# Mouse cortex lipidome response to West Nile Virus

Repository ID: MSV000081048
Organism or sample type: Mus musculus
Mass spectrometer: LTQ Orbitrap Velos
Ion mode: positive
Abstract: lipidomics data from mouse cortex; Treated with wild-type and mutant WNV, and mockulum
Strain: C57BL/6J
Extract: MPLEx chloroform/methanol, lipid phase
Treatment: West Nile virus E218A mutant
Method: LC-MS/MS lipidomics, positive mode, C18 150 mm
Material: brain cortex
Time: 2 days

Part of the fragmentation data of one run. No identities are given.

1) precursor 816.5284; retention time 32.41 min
513.3123 9
657.5078 7
675.5422 40
718.5764 6
755.6075 10
757.5107 13
773.5277 8
780.6165 16
798.5078 100
799.1659 7

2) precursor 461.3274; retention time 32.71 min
205.9819 5
208.0008 8
322.2755 34
360.2112 8
378.2996 24
443.3031 69
444.2942 100
445.3447 5

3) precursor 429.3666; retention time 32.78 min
98.9839 100
149.0444 6
206.0726 5
208.9523 21
341.0167 6
346.2281 4
359.0269 10
412.2751 4

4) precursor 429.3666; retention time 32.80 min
208.9115 11
318.8906 100
341.0957 14
411.3795 5
412.3344 4

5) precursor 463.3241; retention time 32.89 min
210.0219 6
322.3386 29
323.2956 11
362.2460 6
379.3399 9
380.2579 18
444.3299 28
445.3369 100
446.2952 86
463.3198 28

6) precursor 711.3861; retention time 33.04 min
465.3008 20
491.3321 18
570.4296 21
613.6727 100
625.9934 46
637.4979 30
647.5344 18
653.4797 71
667.6285 25
693.7278 29

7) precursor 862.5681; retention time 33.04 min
107.0488 26
163.1112 37
184.0729 61
207.9975 76
219.1735 41
220.1767 19
703.4939 16
721.4995 100
775.5215 70
819.4764 39

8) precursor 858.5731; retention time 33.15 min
110.0208 4
120.9657 13
184.0728 100
207.9974 67
651.5320 11
673.5141 22
771.4839 5

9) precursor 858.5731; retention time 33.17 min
207.8744 13
524.4454 11
651.5286 26
673.5874 100
717.5955 6
760.6338 10
771.4772 66
822.6547 6
840.5696 68
858.5721 28

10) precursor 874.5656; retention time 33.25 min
184.1279 17
678.5247 27
689.7175 100
733.5547 27
787.5919 61
789.2634 25
830.4308 28
831.6106 34
856.6232 100
857.6660 15

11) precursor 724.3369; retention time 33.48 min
360.2316 8
580.4966 13
582.6471 7
583.6409 17
603.6550 8
625.5947 100
626.5768 56
663.4357 6
705.6810 31
706.5724 41

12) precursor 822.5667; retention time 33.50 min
183.9716 8
681.5654 13
763.5745 4
779.5750 7
804.5599 100

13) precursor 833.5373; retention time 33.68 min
592.3542 18
648.2947 42
692.5015 36
735.5698 39
746.5583 99
748.3470 24
774.3629 45
790.5845 40
815.6056 100
816.6251 25

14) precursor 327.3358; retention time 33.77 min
175.0031 6
250.9528 100
253.3181 4
263.2818 4
267.1676 5
269.0465 4
281.1987 24
291.2812 4
309.2317 21
310.2522 6

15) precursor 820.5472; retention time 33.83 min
183.9887 100
635.6453 4
637.5343 5
679.5566 24
697.6281 4
761.4299 29
777.5234 17
784.6049 4
802.5659 21
803.6323 4

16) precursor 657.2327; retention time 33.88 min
203.9547 20
273.9663 92
292.0121 100
366.0739 26
454.1872 31
517.3784 21
572.0936 11
598.6902 10
639.3312 18
640.4207 17

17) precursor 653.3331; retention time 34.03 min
377.2328 7
433.2767 8
509.1938 14
527.4061 7
541.2398 10
557.4144 17
565.2941 56
575.4015 17
597.2515 26
621.3348 100

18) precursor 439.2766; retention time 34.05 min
219.1739 13
221.1101 100
439.2763 24

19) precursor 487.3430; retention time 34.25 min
206.0163 4
208.0132 7
292.2285 4
348.3153 33
349.3474 3
386.2612 9
404.2643 25
469.3419 78
470.3373 100
471.3770 8

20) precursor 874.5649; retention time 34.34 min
171.1376 17
172.1410 7
184.0728 100
207.9971 27
223.9720 8
227.2000 39
228.2033 11
305.1519 6
602.2667 6
689.5042 39

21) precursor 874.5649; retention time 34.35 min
227.1187 6
534.3163 5
648.5548 5
689.6633 38
733.4701 6
751.5238 5
787.5913 13
789.0289 7
842.6580 6
856.5972 100

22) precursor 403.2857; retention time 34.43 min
170.1304 12
198.1383 5
206.0801 21
264.2972 3
320.2304 42
385.2548 6
386.2601 100

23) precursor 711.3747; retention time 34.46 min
530.6117 100
531.6644 75
587.7127 50
591.0234 46
613.6805 68
629.5923 50
652.7988 44
666.3608 46
693.4304 58
701.8792 48

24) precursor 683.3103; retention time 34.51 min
95.0850 80
97.1011 67
137.1321 52
201.0065 46
236.1053 45
309.2787 55
343.2228 50
582.2413 100
633.5638 46
638.3017 85

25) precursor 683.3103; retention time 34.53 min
343.2899 28
563.8488 14
575.7169 18
585.6286 17
625.3332 26
638.2759 33
639.6357 21
641.8362 13
665.6712 29
666.4006 100

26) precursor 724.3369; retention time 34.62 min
401.3301 9
458.3478 15
579.6119 24
583.6903 11
603.7528 10
625.6307 100
626.6519 36
680.5243 11
705.6963 22
706.5687 42

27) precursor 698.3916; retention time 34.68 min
197.1418 10
312.1317 11
392.2973 17
557.3928 11
578.7663 12
599.5307 100
600.6176 91
638.5309 12
679.5104 12
680.5399 47

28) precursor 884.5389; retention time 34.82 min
600.3398 5
601.2601 4
624.6230 4
699.5142 11
797.6301 47
798.5198 4
825.5271 4
848.5769 7
866.6068 32
884.5360 100

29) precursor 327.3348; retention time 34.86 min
98.9839 100
116.8730 5
127.8345 6
153.0696 6
164.9195 8
174.9918 15
215.0671 5
233.0352 23
251.0469 6
308.7676 5

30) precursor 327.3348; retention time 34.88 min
174.9016 7
225.1332 3
250.9386 100
253.2263 4
267.1075 7
281.0990 15
282.1803 3
309.1471 18
310.2732 8

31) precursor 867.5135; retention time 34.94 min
293.2460 7
385.2521 52
682.6289 16
695.5531 7
726.6509 8
747.5837 10
769.5817 7
780.6184 9
782.5438 34
849.5426 100

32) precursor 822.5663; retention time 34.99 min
639.5829 11
655.4976 16
680.8896 11
681.5660 27
724.5697 12
763.5107 37
779.5559 16
786.5515 21
804.6013 100
805.4795 13

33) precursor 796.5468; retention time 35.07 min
183.9768 100
613.5107 3
655.5715 13
737.4989 35
753.5273 4
778.6058 22

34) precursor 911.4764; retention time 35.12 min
124.9369 2
176.9919 3
373.2105 3
509.2025 37
527.2125 23
561.2560 1
583.2393 2
911.4774 100

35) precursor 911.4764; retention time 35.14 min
509.2283 100
510.2228 18
527.2458 3

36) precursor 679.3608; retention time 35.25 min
291.2592 33
341.3538 72
450.0663 44
455.1484 32
566.6304 51
584.4780 43
593.8880 58
607.4984 35
660.8540 100
661.6125 98

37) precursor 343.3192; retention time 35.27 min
156.1163 29
211.0329 30
243.1436 100
259.1888 28
269.2475 78
283.2227 63
299.2051 77
311.2366 68
315.2037 33
325.3225 27

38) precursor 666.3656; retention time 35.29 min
215.1425 3
223.0512 4
271.2050 8
279.1138 10
335.1761 10
433.1528 6
453.1211 9
509.1843 41
565.2463 13
621.3091 100

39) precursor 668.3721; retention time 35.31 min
280.1175 4
336.1799 5
454.1253 4
455.1281 4
510.1880 17
511.1909 27
566.2504 4
567.2536 10
622.3135 12
623.3158 100

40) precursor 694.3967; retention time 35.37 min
184.1393 10
383.1367 19
427.2467 10
551.5345 100
621.4525 33
637.4922 47
638.4108 16
659.0613 11
676.4910 20
677.4056 10

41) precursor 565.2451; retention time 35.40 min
215.0427 4
241.1171 3
271.1570 7
279.1121 5
335.0944 16
453.1416 6
509.1613 100

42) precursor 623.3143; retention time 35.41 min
336.1502 4
337.2242 3
433.1650 5
434.1488 12
435.1518 12
510.2264 8
511.2174 14
566.3038 11
567.2830 43
623.3137 100

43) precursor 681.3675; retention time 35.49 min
341.3488 5
515.4968 7
561.5745 7
583.4559 13
611.4298 8
621.2374 100
622.3667 93
625.2353 10
636.5896 8
663.5601 8

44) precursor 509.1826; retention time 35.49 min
223.0207 14
279.0938 9
397.1021 5
453.1005 100
453.7777 4
509.1873 12

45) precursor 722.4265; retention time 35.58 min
396.0063 56
455.2632 22
504.2882 50
513.4973 71
542.5880 48
581.2606 100
621.3807 76
667.4714 62
677.4955 27
705.4792 99

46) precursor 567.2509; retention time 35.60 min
222.9935 9
272.2605 4
273.1605 6
336.1547 11
337.1803 13
377.0134 7
379.1201 7
455.1898 8
510.2705 35
511.2655 100

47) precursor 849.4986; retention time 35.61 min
385.3431 100
471.3511 32
613.3428 37
680.5862 80
695.6648 33
708.5363 32
723.6910 32
764.0286 45
790.7151 39
831.3351 74

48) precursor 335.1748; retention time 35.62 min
205.0562 10
213.1155 7
215.1741 7
223.1058 22
243.1530 33
269.2360 5
271.1976 41
277.1488 5
279.1187 100
281.0833 6

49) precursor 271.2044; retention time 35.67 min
145.0940 5
149.1164 7
159.0464 52
215.0490 100
243.1985 10

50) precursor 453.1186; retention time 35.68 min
143.0854 6
159.0803 10
175.0154 7
205.0411 5
223.0516 100
241.0621 30
279.1143 6
297.1246 5
397.0595 27
453.1220 17

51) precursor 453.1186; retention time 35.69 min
222.9812 27
279.0644 7
397.0232 100
398.0100 4

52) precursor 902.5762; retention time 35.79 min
618.5372 25
637.6990 26
652.6875 21
717.6315 27
719.3730 25
815.6039 100
816.6478 62
872.4534 28
884.6099 48
892.0522 33

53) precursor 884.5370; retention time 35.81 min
184.0909 21
341.1511 20
642.5287 28
644.4152 24
699.6624 23
797.4950 72
799.7161 25
812.7925 19
841.6646 30
866.5710 100

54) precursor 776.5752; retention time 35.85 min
408.1071 7
435.4046 18
465.2095 9
560.4094 7
590.5051 7
635.4150 13
660.5784 25
696.8292 10
758.5126 100
759.2690 11

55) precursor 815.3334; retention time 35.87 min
184.1182 100
406.4361 46
465.1219 50
485.2087 37
594.4240 45
613.5527 37
743.7950 45
768.6898 48
796.5762 74
797.7491 89

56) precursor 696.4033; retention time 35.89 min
414.2675 35
466.3192 21
509.4602 23
518.9062 26
599.6489 73
633.9426 27
640.4594 31
660.4755 21
678.5333 100
679.5695 26

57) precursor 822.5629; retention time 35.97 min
183.9779 56
341.1555 20
554.2476 12
556.2425 12
568.4434 12
681.5266 31
763.5706 57
779.4392 17
786.5249 18
804.5897 100

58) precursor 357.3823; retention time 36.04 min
133.1005 31
161.1269 24
179.1510 39
198.0046 60
245.0875 21
247.2853 43
266.9964 37
272.8283 40
297.1699 100
311.9577 50

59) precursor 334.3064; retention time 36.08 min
125.0987 77
206.1063 57
209.1537 59
279.1649 36
291.2287 90
293.1465 27
303.1896 42
304.1597 27
305.9415 26
316.3844 100

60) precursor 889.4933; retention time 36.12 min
407.2334 3
487.2524 27
505.2364 98
505.8774 3
871.5110 100
872.3118 3
